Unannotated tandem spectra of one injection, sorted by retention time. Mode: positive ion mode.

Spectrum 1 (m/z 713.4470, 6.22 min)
713.4440 Th, 999
371.1679 Th, 47
135.0041 Th, 34
421.2307 Th, 28
184.0754 Th, 27
372.1683 Th, 26
294.1310 Th, 25
216.9070 Th, 21
147.0884 Th, 21
227.2320 Th, 21

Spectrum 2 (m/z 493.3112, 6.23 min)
493.3087 Th, 999
184.0734 Th, 66
491.3331 Th, 62
419.1775 Th, 52
199.0841 Th, 49
490.3971 Th, 46
366.2731 Th, 44
155.0777 Th, 41
287.9998 Th, 38
199.0548 Th, 35
222.0534 Th, 34
381.1861 Th, 34
127.0356 Th, 32
166.0575 Th, 32
402.3471 Th, 31

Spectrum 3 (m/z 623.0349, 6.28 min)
540.0067 Th, 999
623.0327 Th, 914
477.9888 Th, 396
558.0188 Th, 285
393.9699 Th, 268
455.9896 Th, 238
475.9939 Th, 194
331.9511 Th, 165
413.9771 Th, 141
415.9720 Th, 136
541.0083 Th, 98
351.9589 Th, 89
289.9428 Th, 83
457.9848 Th, 70
287.9493 Th, 57
559.0183 Th, 52
353.9540 Th, 51
274.9348 Th, 51

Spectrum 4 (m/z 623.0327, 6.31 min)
540.0068 Th, 999
623.0339 Th, 908
558.0188 Th, 400
477.9878 Th, 368
475.9956 Th, 242
393.9713 Th, 199
455.9864 Th, 170
413.9781 Th, 141
331.9538 Th, 135
541.0079 Th, 134
415.9720 Th, 122
457.9842 Th, 71
478.9820 Th, 65
351.9622 Th, 61
353.9545 Th, 56
373.9652 Th, 55
269.9352 Th, 48
287.9475 Th, 47

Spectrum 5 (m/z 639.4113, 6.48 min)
639.4098 Th, 999
331.2314 Th, 172
184.0756 Th, 86
261.0895 Th, 52
385.1766 Th, 40
167.0339 Th, 39
538.2036 Th, 38
162.0500 Th, 37
332.2102 Th, 35

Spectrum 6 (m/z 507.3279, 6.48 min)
507.3285 Th, 999
155.0666 Th, 51
421.2024 Th, 31
451.1944 Th, 29
381.1866 Th, 25
199.0773 Th, 23
385.1213 Th, 23
184.0700 Th, 22
283.2519 Th, 20
111.0429 Th, 20
171.0530 Th, 19
303.1496 Th, 19

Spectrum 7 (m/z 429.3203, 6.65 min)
429.3142 Th, 999
371.1638 Th, 137
373.2266 Th, 86
181.0016 Th, 66
355.2239 Th, 66
371.1225 Th, 65
386.1823 Th, 62
184.0712 Th, 60
158.0636 Th, 55
315.2643 Th, 48
413.2532 Th, 46
364.9919 Th, 45
135.1063 Th, 44

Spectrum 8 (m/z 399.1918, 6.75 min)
399.1910 Th, 999
343.2256 Th, 70
199.0411 Th, 66
97.1001 Th, 57
184.0745 Th, 55
264.2664 Th, 55
219.0572 Th, 49
381.3065 Th, 49
310.1809 Th, 48
368.1676 Th, 46
133.0993 Th, 44
231.1871 Th, 43
287.0961 Th, 43
362.3208 Th, 43

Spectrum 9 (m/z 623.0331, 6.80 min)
540.0056 Th, 999
623.0313 Th, 842
558.0184 Th, 356
477.9857 Th, 324
393.9690 Th, 250
455.9866 Th, 226
475.9906 Th, 169
415.9724 Th, 143
413.9737 Th, 143
331.9526 Th, 117
541.0008 Th, 112
351.9604 Th, 97
478.9767 Th, 60
457.9844 Th, 59
290.9253 Th, 57
287.9454 Th, 56
373.9647 Th, 54
353.9534 Th, 54

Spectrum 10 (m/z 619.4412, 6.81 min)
540.0057 Th, 999
477.9882 Th, 385
558.0173 Th, 370
393.9671 Th, 237
475.9915 Th, 226
455.9768 Th, 157
415.9722 Th, 147
413.9753 Th, 128
351.9633 Th, 118
331.9538 Th, 104
395.9733 Th, 70
290.9330 Th, 63
541.0107 Th, 61
289.9476 Th, 56
353.9536 Th, 56
287.9464 Th, 56
269.9344 Th, 54
292.9247 Th, 50

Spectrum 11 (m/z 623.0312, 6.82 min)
540.0047 Th, 999
623.0328 Th, 993
477.9897 Th, 521
558.0137 Th, 390
475.9920 Th, 323
393.9684 Th, 320
455.9858 Th, 204
331.9517 Th, 199
415.9722 Th, 159
413.9766 Th, 158
541.0044 Th, 138
457.9851 Th, 114
351.9616 Th, 100
289.9456 Th, 71
478.9850 Th, 66
291.9367 Th, 65
414.9613 Th, 62
395.9662 Th, 61

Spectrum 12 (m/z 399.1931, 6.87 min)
399.1913 Th, 999
105.0717 Th, 65
184.0765 Th, 62
264.2720 Th, 61
262.9345 Th, 57
119.0865 Th, 57
184.0437 Th, 51
217.2007 Th, 51
95.0801 Th, 47
254.2057 Th, 46
365.3197 Th, 46
363.2861 Th, 45
349.2563 Th, 42
123.1196 Th, 41
161.1271 Th, 41
159.1191 Th, 41
348.3322 Th, 40
135.9680 Th, 39

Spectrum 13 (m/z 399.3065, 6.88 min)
399.3062 Th, 999
189.1705 Th, 71
229.1960 Th, 61
184.0615 Th, 58
123.1178 Th, 57
147.1103 Th, 51
175.1091 Th, 44
215.1713 Th, 44
133.9761 Th, 40
187.1554 Th, 40
133.0966 Th, 38
217.0981 Th, 36

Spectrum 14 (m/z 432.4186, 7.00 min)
432.4171 Th, 999
388.4035 Th, 71
107.0880 Th, 47
388.3752 Th, 45
163.1586 Th, 43
264.2483 Th, 43
121.0947 Th, 42
263.1646 Th, 42

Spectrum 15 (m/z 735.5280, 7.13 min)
184.0733 Th, 999
413.2054 Th, 154
185.0739 Th, 52
274.0959 Th, 44
184.0327 Th, 44
170.0399 Th, 39
375.0054 Th, 38
189.1622 Th, 35
388.8828 Th, 32
393.3263 Th, 32

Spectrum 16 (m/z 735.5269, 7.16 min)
184.0738 Th, 999
735.5251 Th, 748
413.2047 Th, 153
369.2520 Th, 44
387.2427 Th, 31

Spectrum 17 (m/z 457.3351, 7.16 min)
414.2131 Th, 999
413.2016 Th, 719
415.1913 Th, 492
455.2580 Th, 373
184.0702 Th, 334
218.2009 Th, 334
341.2135 Th, 315
133.0860 Th, 273
339.2736 Th, 261

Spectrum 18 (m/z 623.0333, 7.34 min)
540.0083 Th, 999
623.0325 Th, 765
477.9851 Th, 389
558.0170 Th, 294
393.9689 Th, 244
475.9926 Th, 229
455.9853 Th, 197
331.9525 Th, 136
415.9696 Th, 121
413.9768 Th, 117
541.0093 Th, 93
457.9815 Th, 90
351.9581 Th, 90
289.9427 Th, 71
411.9766 Th, 60
478.9719 Th, 56
373.9637 Th, 54
290.9258 Th, 51

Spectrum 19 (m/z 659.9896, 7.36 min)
267.1232 Th, 999
323.1866 Th, 618
268.1275 Th, 402
415.1731 Th, 278
219.1737 Th, 260
163.1139 Th, 217
323.1497 Th, 172
267.0860 Th, 148
324.1906 Th, 131
528.3030 Th, 129
471.2502 Th, 119
472.2419 Th, 106
184.0626 Th, 96
527.2974 Th, 86
149.0641 Th, 85
269.1278 Th, 82
527.2606 Th, 68
161.0815 Th, 59

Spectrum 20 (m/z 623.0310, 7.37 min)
540.0052 Th, 999
623.0311 Th, 908
477.9894 Th, 422
558.0149 Th, 336
393.9698 Th, 240
455.9860 Th, 231
475.9944 Th, 214
415.9715 Th, 142
351.9588 Th, 137
541.0161 Th, 135
331.9534 Th, 131
413.9766 Th, 115
395.9647 Th, 82
289.9394 Th, 72
274.9312 Th, 69
457.9782 Th, 68
287.9464 Th, 63
478.9933 Th, 58

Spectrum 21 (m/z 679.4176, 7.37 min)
679.4212 Th, 999
184.0718 Th, 84
270.9752 Th, 35
474.3577 Th, 35
677.4067 Th, 34
427.2283 Th, 32
271.2550 Th, 28
184.0242 Th, 27
175.0346 Th, 26
200.9455 Th, 24
560.2606 Th, 24

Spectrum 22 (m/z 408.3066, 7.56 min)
184.0714 Th, 999
264.2646 Th, 357
265.2661 Th, 186
125.0011 Th, 138
250.1692 Th, 61
184.0301 Th, 58
185.0788 Th, 52
206.1505 Th, 39
137.0753 Th, 38
406.3399 Th, 35
325.1860 Th, 33
237.1318 Th, 33
105.0647 Th, 31

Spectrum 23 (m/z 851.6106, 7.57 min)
851.6071 Th, 999
184.0697 Th, 210
405.2939 Th, 53
119.0910 Th, 45
783.5641 Th, 39
95.0918 Th, 39
786.3297 Th, 38
478.3355 Th, 36
536.3423 Th, 36
817.4571 Th, 36
349.3428 Th, 35
482.3745 Th, 35

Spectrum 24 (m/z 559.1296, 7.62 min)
559.1288 Th, 999
301.0634 Th, 19
121.0329 Th, 19
349.2037 Th, 19
184.0457 Th, 18
226.0459 Th, 17
357.0735 Th, 17
163.0273 Th, 17
189.1679 Th, 15

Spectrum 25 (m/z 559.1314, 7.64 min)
559.1309 Th, 999
557.4099 Th, 33
226.9519 Th, 25
264.2642 Th, 24
226.0328 Th, 23
184.0727 Th, 21
98.9825 Th, 17
158.9449 Th, 17
166.1677 Th, 17
185.0861 Th, 17
292.2784 Th, 17
301.0532 Th, 17
224.0500 Th, 16
247.1168 Th, 16

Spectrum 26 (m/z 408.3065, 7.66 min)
184.0747 Th, 999
264.2652 Th, 350
265.2835 Th, 108
264.2171 Th, 67
185.0723 Th, 58
265.2430 Th, 37
107.0792 Th, 35
124.9968 Th, 35
179.1229 Th, 34
372.3459 Th, 34
264.1602 Th, 33
355.1938 Th, 33

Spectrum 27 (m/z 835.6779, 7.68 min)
184.0727 Th, 999
652.6025 Th, 526
776.5890 Th, 449
653.6007 Th, 394
146.9841 Th, 369
777.5933 Th, 335
185.0772 Th, 224
652.5359 Th, 159
778.5919 Th, 131
778.5502 Th, 120
776.5091 Th, 117
777.4715 Th, 89
612.5638 Th, 82
164.9988 Th, 81
631.5513 Th, 72
653.4695 Th, 71
655.6171 Th, 68
226.9527 Th, 67

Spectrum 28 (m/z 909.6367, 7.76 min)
184.0737 Th, 999
206.8993 Th, 432
427.2941 Th, 415
146.9841 Th, 381
368.8851 Th, 359
307.9565 Th, 333
226.9341 Th, 324
220.9033 Th, 320
297.9609 Th, 303
126.0496 Th, 298
500.9985 Th, 298

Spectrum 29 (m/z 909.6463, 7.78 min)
909.6537 Th, 999
184.0740 Th, 225
782.5778 Th, 98
325.2873 Th, 59
637.3166 Th, 51
343.2220 Th, 47
305.9781 Th, 47
226.9461 Th, 46
242.8518 Th, 46
323.0547 Th, 44
204.0882 Th, 43
260.9601 Th, 40
413.3035 Th, 39
457.8538 Th, 39
158.9686 Th, 38
386.9852 Th, 38
423.1536 Th, 38
430.9030 Th, 38

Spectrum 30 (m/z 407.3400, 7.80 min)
184.0737 Th, 999
264.2684 Th, 556
405.3360 Th, 110
265.2747 Th, 95
185.0736 Th, 79
125.0018 Th, 60
98.9858 Th, 46
360.3217 Th, 42
405.1766 Th, 42
186.0772 Th, 36
142.9547 Th, 34
245.1739 Th, 34

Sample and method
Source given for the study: animalia
Instrument: maXis
Preparation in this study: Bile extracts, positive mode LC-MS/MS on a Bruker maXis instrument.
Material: bile
Method: positive mode LC-MS/MS, maXis
Study: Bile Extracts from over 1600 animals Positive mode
